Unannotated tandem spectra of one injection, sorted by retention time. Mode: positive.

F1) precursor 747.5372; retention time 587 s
strong (>30%): 747.5370
medium (5-30%): 120.0481 125.0359 197.0583 198.0407 215.0627 216.0523 220.2101 278.2461 279.2295 280.2361 288.2333 296.2544 359.9013 360.2701 376.2498 377.2508 404.9118 409.2527 439.2730 440.2756 457.2930 614.4921 709.3959 711.3823 729.5162 730.5326 743.4897

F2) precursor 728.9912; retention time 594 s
strong (>30%): 727.4567
medium (5-30%): 172.1092 186.1279 226.2412 226.9515 258.1609 308.2337 315.8733 318.9191 325.8695 348.2504 369.2298 375.2430 383.2855 398.2706 471.3295 549.3734 592.8168 599.4092 664.4379 685.4357 689.6882 692.2150 704.6490 725.0712 725.2643 726.4852 728.9955

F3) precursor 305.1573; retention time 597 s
strong (>30%): 305.1572
medium (5-30%): 126.8965 154.1173 154.9635 203.2356 238.9030 258.1835 303.1057

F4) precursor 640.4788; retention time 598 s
strong (>30%): 640.4756
medium (5-30%): 140.0705 161.1207 200.1631 205.0840 246.0994 283.2653 284.2599 289.1835 349.2506 358.7505 369.2608 386.2529 395.3571 401.9376 409.2767 419.9509 440.2069 507.7990 529.3257 535.7971 540.4509 569.3181 576.7986 594.4810 622.4700 637.4279 638.3694

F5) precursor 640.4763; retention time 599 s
strong (>30%): 640.4761
medium (5-30%): 129.0716 169.0992 209.1312 226.9496 242.1410 283.2663 291.9316 331.1511 331.7344 351.2285 353.2264 376.8800 456.8517 461.2865 464.3050 497.3055 519.2049 554.3412 574.3971 586.4947 591.3100 615.0844 622.4629 623.4681 628.9628 637.2193 638.4268

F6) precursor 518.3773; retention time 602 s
strong (>30%): 305.1291 306.1287 361.1910 362.1973 451.3787 473.3162 474.3209
medium (5-30%): 131.1622 173.0425 217.0004 249.0686 270.3249 304.9230 327.2036 344.9119 363.2043 381.8060 417.2871 418.2588 435.3134 452.3777 460.4396 473.4567 485.2964 488.3224 515.3156 516.4548 518.3735

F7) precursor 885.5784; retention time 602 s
strong (>30%): 413.2630 495.2987
medium (5-30%): 226.9490 362.9389 410.4673 414.2679 496.3036 885.5795
weak (<5%): 175.1301 200.1178 236.9686 252.1649 346.2290 410.2430 446.8160 459.2901 466.3175 478.3246 497.3095 515.3156 526.3619 539.3310 573.3708 593.2511 663.4478 724.5087 735.4837 756.5368

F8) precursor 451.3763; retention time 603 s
strong (>30%): 413.2655 451.3778
medium (5-30%): 251.1802 283.1737 393.2112 414.2666 448.3156
weak (<5%): 326.9126 449.1930 449.2938

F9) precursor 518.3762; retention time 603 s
strong (>30%): 305.1357 361.1926 451.3741 473.3166 474.3195
medium (5-30%): 149.0623 166.0923 189.0858 218.1309 249.0694 250.0774 270.3146 291.2483 306.1294 314.8487 360.8797 396.1252 417.2515 418.2681 451.3084 452.3829 478.3427 486.2933 487.2945 492.5500 503.3160 515.2608 518.3735

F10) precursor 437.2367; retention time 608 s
strong (>30%): 437.2349
medium (5-30%): 143.0274 167.9951 184.8858 227.0885 248.7877 344.3383 351.1076 372.1660 392.8268 396.9043 397.0352 403.2617 406.2167 422.8090 434.2770 435.1255 435.1545 435.2697 435.3123

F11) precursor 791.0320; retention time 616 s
strong (>30%): 226.9533 329.2375 362.9164 427.2800 775.9902 791.0306
medium (5-30%): 225.1618 242.9279 244.1579 277.2069 426.2837 459.3046 505.3483 536.3865 569.3798 575.3969 636.4010 641.3987 716.2667 745.0471 754.5139 755.5195 766.0980 774.9095 779.7759 786.8278 788.5179 789.0513

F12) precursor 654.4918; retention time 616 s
strong (>30%): 226.9504 654.4895
medium (5-30%): 227.9748 243.9402 248.1171 250.8867 256.9504 347.2484 350.3074 362.9255 369.2681 374.8769 400.2830 430.9175 432.8755 468.2797 493.5350 512.3294 517.2831 561.7689 569.3655 608.4824 617.3561 637.4802 652.2588 652.3997 652.5193 652.6452

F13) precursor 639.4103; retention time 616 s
strong (>30%): 639.4066
medium (5-30%): 95.0830 165.0089 216.9155 226.9481 233.0148 248.1328 267.2184 283.2682 363.2387 365.1020 373.2794 453.2932 462.2339 470.3968 490.8637 495.4026 562.2957 570.3159 573.7192 577.6732 605.9172 613.4163 614.7430 618.4297 619.4052 636.3226 637.3548

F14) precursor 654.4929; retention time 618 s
strong (>30%): 654.4916
medium (5-30%): 291.2173 447.9065 515.8941
weak (<5%): 201.1439 221.1392 224.1355 249.9417 262.8829 298.0703 314.8553 319.2282 320.2140 320.2526 365.2303 399.8369 436.8304 466.2875 475.7946 484.2758 517.1877 562.7407 587.4227 609.4814 651.2371 651.5470 652.2381 652.4714

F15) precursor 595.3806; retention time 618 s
strong (>30%): 595.3783
medium (5-30%): 61.9755 159.1208 184.8933 199.0971 226.9518 255.2367 285.1696 293.2519 315.1873 331.1705 362.9288 397.2028 405.9129 418.9475 447.3042 456.8352 471.1824 483.7767 526.2823 526.8217 538.5933 555.3433 584.8655 589.0702 592.3983 592.8828 593.3820

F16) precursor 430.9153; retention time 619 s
strong (>30%): 226.9518 429.3738
medium (5-30%): 155.0847 158.9653 169.1092 185.1300 194.9348 202.2237 294.9405 362.1848 362.9235 365.0387 373.3100 386.3971 387.1133 397.7345 399.4272 400.3585 411.3652 415.2541 417.2587 428.2406 428.5053 428.7320 429.1820 429.2316 429.2738 429.3175

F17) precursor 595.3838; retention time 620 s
strong (>30%): 595.3817
medium (5-30%): 131.0779 142.9421 157.0863 158.9695 166.0921 183.0992 184.8877 185.8944 215.0902 226.9498 236.8859 252.8829 265.9575 285.1326 288.9192 291.2411 322.9086 388.8523 429.2967 442.8661 485.3451 509.2705 524.8266 525.2911 526.8095 554.5745 593.3190

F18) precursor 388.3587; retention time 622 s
strong (>30%): 388.3533
medium (5-30%): 67.0058 103.0524 105.0699 105.1010 106.0748 133.0835 167.0329 252.8664 259.0402 284.2899 315.0981 338.7439 342.1922 349.0558 353.7117 355.7208 371.2273 385.2990 386.2465 386.2904 386.3177

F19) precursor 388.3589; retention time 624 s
strong (>30%): 388.3565
medium (5-30%): 103.0547 105.0697 122.0979 133.0655 133.0838 198.0062 201.9888 252.8719 320.8730 323.0520 344.7198 345.7219 348.3655 354.7166 383.1996 385.2087 386.2307 386.2777

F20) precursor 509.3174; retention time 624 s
strong (>30%): 507.3278 509.3169
medium (5-30%): 111.0409 121.0991 123.0959 133.0907 142.0607 198.1239 226.9473 240.9188 266.2854 273.1296 303.8952 306.8944 310.1919 377.2156 438.2543 441.2927 451.3543 466.2747 469.3468 471.7962 472.1896 491.4413 491.5207 493.2077 496.5327 506.5210

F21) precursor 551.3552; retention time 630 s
strong (>30%): 551.3566
medium (5-30%): 131.1646 175.0354 183.0966 209.0705 230.9263 281.2878 288.0540 311.1513 334.0217 416.8687 443.0298 465.2610 470.9322 481.2603 481.8878 485.3235 499.2419 503.2254 535.1980 541.8488 548.3308 548.5327 548.7969 548.8342 548.8762 549.3354 549.4802

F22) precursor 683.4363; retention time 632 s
strong (>30%): 683.4327
medium (5-30%): 175.1317 192.9857 219.0923 226.9517 230.1549 233.8197 265.1070 285.6933 308.2502 330.2013 362.9203 418.7834 420.8101 422.2648 427.7793 446.2891 475.2942 532.8505 550.4094 606.4003 613.3380 637.0266 639.7873 658.3193 664.5435 670.9619 680.4418

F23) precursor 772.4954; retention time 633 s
strong (>30%): 226.9512 362.9261 430.9154 498.9084 634.8767 770.8176 772.4886
medium (5-30%): 165.1158 175.1375 257.0725 265.9614 270.9801 277.2027 335.2511 417.2941 440.3136 460.9680 517.3085 566.8784 571.3837 592.4208 700.4792 702.8602 751.4905 754.5005 754.7457 763.0906 769.4275

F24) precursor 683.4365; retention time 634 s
strong (>30%): 683.4327
medium (5-30%): 226.9494 229.1481 252.8724 253.1583 268.9225 275.1165 299.1915 321.2441 331.1613 417.7560 419.2205 422.2700 424.2764 447.9105 481.3283 517.3235 560.3778 587.4048 606.3824 607.3928 613.3349 614.3627 620.4068 666.6000 667.4421 681.4122 681.4939

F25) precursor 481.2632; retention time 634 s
strong (>30%): 441.2962 481.2613
medium (5-30%): 156.1697 179.9965 182.0905 184.8972 191.1492 214.2095 226.9481 226.9721 233.9574 256.3062 259.1274 266.9418 267.1402 384.4356 442.3012 443.3029 443.3520 447.2579 478.2941 479.1737 479.2260 479.2739 479.3143 479.3689
weak (<5%): 172.0856 284.2964

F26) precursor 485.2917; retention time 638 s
strong (>30%): 441.2945 442.3000 485.2878
medium (5-30%): 158.9672 203.1155 211.1266 226.9530 254.2131 261.1425 315.1619 342.2547 353.0793 373.9205 377.3303 412.7327 415.5070 420.8835 443.2950 444.3109 445.3183 481.9908 482.2654 482.3623 482.5378 482.9745 483.2535 483.3309 483.5182

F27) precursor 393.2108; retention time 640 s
strong (>30%): 393.2084
medium (5-30%): 117.9568 156.9961 158.9615 175.9523 195.1371 226.9530 308.9424 391.0970
weak (<5%): 197.1300 263.8996 390.2551 391.1998

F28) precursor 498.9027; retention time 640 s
strong (>30%): 226.9508
medium (5-30%): 122.0973 158.9636 162.9364 177.0205 184.8842 200.8753 209.0410 227.9620 250.8985 254.2861 265.9599 291.2267 318.8754 320.8736 362.9213 369.2286 388.8548 433.2066 450.1149 455.3010 458.3523 467.3052 495.5330 495.5648 496.2684 496.5356 496.5681

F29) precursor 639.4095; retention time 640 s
strong (>30%): 639.4076
medium (5-30%): 97.1038 103.0362 158.9616 190.0633 200.1060 220.9521 227.0014 243.9332 261.1264 266.1774 289.1788 305.1376 311.3152 331.2581 336.9367 363.9267 375.2379 492.5699 509.1566 511.2920 554.2900 569.3118 569.7626 607.4005 635.4351 636.5044 637.3726

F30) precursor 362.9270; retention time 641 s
strong (>30%): 158.9643 226.9514
medium (5-30%): 90.9810 149.0186 160.9642 163.0592 167.0325 227.9533 246.2431 268.9753 283.9145 285.2608 293.2061 296.9860 307.1100 318.0671 320.8651 323.8827 340.2233 360.2913 361.1150 361.1542 361.2373 361.2711
weak (<5%): 361.1876

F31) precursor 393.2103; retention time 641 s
strong (>30%): 393.2095
medium (5-30%): 149.0235 155.0627 158.9655 164.1079 195.1214 265.9586 377.3145 384.0501 391.1146 391.1920 391.2209 391.2727
weak (<5%): 151.8134 189.0859 226.9575 306.8938 387.3843 391.3626

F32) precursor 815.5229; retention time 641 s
strong (>30%): 815.5120
medium (5-30%): 208.1394 226.9521 281.8425 343.8821 349.8870 359.9013 441.2924 489.3222 533.3539 536.3872 598.4018 613.3925 677.4827 707.5059 712.4908 740.5189 762.0224 762.0664 779.7855 780.7776 784.5193 785.6402 788.7169 803.7700 811.5502 812.7862 813.5234

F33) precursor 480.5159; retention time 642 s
strong (>30%): 441.2964 480.5156
medium (5-30%): 144.1418 198.0122 205.1155 213.0725 228.2324 229.2329 256.2608 257.2666 270.2825 277.9202 384.1125 412.2052 442.3022 442.9612 477.2027 477.2725 478.3144 478.7739

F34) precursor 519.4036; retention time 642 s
strong (>30%): 270.3134 441.2991 477.3113 519.4033
medium (5-30%): 158.9630 203.0485 214.2566 227.9691 238.9031 254.2493 265.9688 271.3141 339.6655 355.0584 381.0916 425.8899 430.9155 442.2963 454.0441 478.3049 485.2824 485.7890 503.3044 516.5178 517.2224 517.2907 517.3311 517.3849

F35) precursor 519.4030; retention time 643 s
strong (>30%): 519.4006
medium (5-30%): 98.1069 156.1124 177.1139 232.9841 237.0206 270.3164 291.1934 297.0951 310.3195 313.1693 379.9182 441.2924 454.9807 477.3083 478.3250 480.5164 503.3125 516.5285 517.2086 517.2419 517.3198 517.3677 517.5536
weak (<5%): 199.0549 340.1785 483.3082 485.2704

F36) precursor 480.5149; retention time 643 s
strong (>30%): 441.2970 442.3024 480.5150
medium (5-30%): 127.0376 147.0858 171.0636 209.0400 228.2290 238.2447 243.1232 256.2657 316.1738 320.8691 343.2136 347.9828 352.3625 359.8325 366.6717 414.7985 433.3265 438.5041 455.0020 461.2897 471.1866 477.2542 477.3034 478.2817 478.5290

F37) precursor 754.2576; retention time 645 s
strong (>30%): 94.0686 129.0667 172.1089 226.9542 237.1583 239.1578 294.9411 317.2113 342.2223 362.9260 413.9312 430.9135 476.2892 549.3573 577.3881 621.4177 711.3759 712.6588 716.6688 717.2833 736.1957 746.0893 750.5166 751.0936 751.5051 752.5119 752.6931 754.2515

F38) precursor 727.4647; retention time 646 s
strong (>30%): 727.4604
medium (5-30%): 122.0931 200.9603 205.1434 219.1432 245.1506 254.8677 295.1770 341.2252 359.9040 387.9239 432.2580 460.3025 467.8096 541.8895 566.1352 571.6893 584.8649 592.8132 613.9083 623.4377 636.3748 650.4274 657.3552 685.4443 716.6918 725.4637 725.5178

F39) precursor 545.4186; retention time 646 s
strong (>30%): 545.4178
medium (5-30%): 124.0804 133.0837 141.0683 205.1214 223.1369 238.9117 252.2374 267.1172 291.1953 297.3317 313.1093 329.8692 333.2141 365.1790 434.8771 437.2294 463.3135 466.3816 475.4339 476.3804 505.4951 512.4097 512.8513 542.3529 542.5883 543.3312 543.3959

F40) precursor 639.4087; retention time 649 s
strong (>30%): 639.4074
medium (5-30%): 122.0910 155.0623 158.9626 226.9390 226.9600 227.1220 232.9781 243.1759 271.1609 283.2611 301.1603 311.2984 320.8695 345.2260 412.7863 437.8250 442.8533 469.3867 487.0696 498.3213 502.1405 506.5610 569.3185 601.6278 635.3966 636.4072 637.4169

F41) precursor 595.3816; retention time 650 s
strong (>30%): 595.3778
medium (5-30%): 114.1300 120.9871 142.9357 155.0681 164.9190 184.8848 226.9490 228.0643 243.0823 324.9531 346.7802 358.2743 456.8289 482.5375 482.7517 483.3772 497.2235 525.2757 526.2876 531.4458 539.5922 547.2590 548.2545 577.6188 592.8135 593.3431 593.5018

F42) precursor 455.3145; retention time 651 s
strong (>30%): 455.3129
weak (<5%): 127.8847 149.0159 176.0268 216.9212 217.1059 230.2340 258.2823 310.3406 315.1025 315.1598 324.0611 385.8338 385.9042 395.4277 396.1008 412.3175 413.2678 419.2507 419.7463 423.7641 424.2723 439.3464 449.8924 453.2080 453.2697 453.3715 453.6955

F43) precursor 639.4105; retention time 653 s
strong (>30%): 639.4082
medium (5-30%): 158.9656 165.0144 186.0903 197.1199 197.9731 215.0965 243.1301 261.1053 261.1311 275.1700 283.2621 287.1432 343.2036 360.2263 371.2373 430.9075 431.9146 491.3145 495.8290 497.1949 504.9243 531.4668 552.8618 569.3150 584.8911 621.6797 637.3982

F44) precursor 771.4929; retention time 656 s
strong (>30%): 226.9515 771.4897
medium (5-30%): 265.9597 324.7290 361.2397 362.9272 430.9159 453.8073 498.9024 533.8513 566.8886 567.8864 580.6827 598.3995 634.8774 686.5004 710.4806 715.8960 746.8159 754.0103 754.0999 754.2070 754.2463 754.5234 757.7443 767.5000 768.5479 769.4458

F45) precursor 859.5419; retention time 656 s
strong (>30%): 438.5026 859.5438
medium (5-30%): 133.0843 145.1233 184.8870 185.1089 226.9522 309.1263 331.3182 340.2422 384.9131 417.8783 439.5041 440.5141 441.2941 442.2909 456.3207 468.3284 476.7953 494.5760 518.8430 520.9167 558.8685 579.9205 607.3915 841.7932 857.4760 857.5719

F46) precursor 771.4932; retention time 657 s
strong (>30%): 226.9527 362.9290 771.4901
medium (5-30%): 156.0955 179.1143 210.1371 265.9601 401.9620 430.9148 498.9007 502.9274 566.8948 634.8821 665.4483 702.8616 704.8779 724.4907 728.4911 735.7341 736.2849 754.2452 754.4684 754.5208 756.5062 768.5146 768.9999 769.5267 769.8170

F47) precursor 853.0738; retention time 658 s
strong (>30%): 226.9514 362.9261 430.9162 438.5027 815.5412 816.2955 817.0375 851.3215 853.0712
medium (5-30%): 158.9677 302.2188 387.2745 448.0335 504.3516 584.8954 713.5004 719.8767 753.4866 765.5370 790.2285 790.5288 795.4552 803.9369 812.5600 817.3236 844.6352 847.5992 847.8890

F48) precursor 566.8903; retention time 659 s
strong (>30%): 158.9651 226.9509 294.9388 362.9291 430.9186 565.3340
medium (5-30%): 142.9399 177.1114 184.9814 221.1395 227.9581 239.1492 265.9688 354.2263 357.2029 359.8937 431.9168 432.8884 457.8475 478.2340 482.1373 523.3353 533.3262 547.3287 563.3112 563.3763 564.4947 564.6048

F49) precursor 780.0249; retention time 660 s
strong (>30%): 226.9509 316.2166 554.8654 765.4966 776.4568 778.4749 778.5198 780.0220
medium (5-30%): 164.9195 270.1382 453.3271 496.8265 562.3635 613.4262 621.4199 662.4388 695.4515 707.0869 724.6753 732.1362 743.4997 744.4551 745.2737 745.7101 766.4837 766.7151 777.4229 777.7173

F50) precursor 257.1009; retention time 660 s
strong (>30%): 257.0994
medium (5-30%): 148.1184 187.0686 190.8963 238.7829

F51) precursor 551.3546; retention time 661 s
strong (>30%): 551.3531
medium (5-30%): 123.0960 199.0944 209.0504 226.2861 256.2522 271.3236 282.3301 306.3184 343.6566 375.4243 412.0269 443.3062 464.5223 465.2537 478.5426 480.2464 481.2560 482.2671 483.3700 485.3586 493.5483 508.4716 548.3471 548.4240 548.5624 548.8501 549.4147

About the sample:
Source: Cyanobacteria
Acquired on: maXis
Study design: A library of chromatographic fractions from cyanobacteria collections was profiled by LC-MS/MS for molecular networking and natural product discovery. Runs are plate-well fractions plus DMSO and solvent blanks; no treatment comparison is designed.
Preparation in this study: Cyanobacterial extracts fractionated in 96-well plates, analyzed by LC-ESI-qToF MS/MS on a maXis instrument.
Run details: method: LC-ESI-qToF MS/MS, maXis
Title: Cyanobacteria
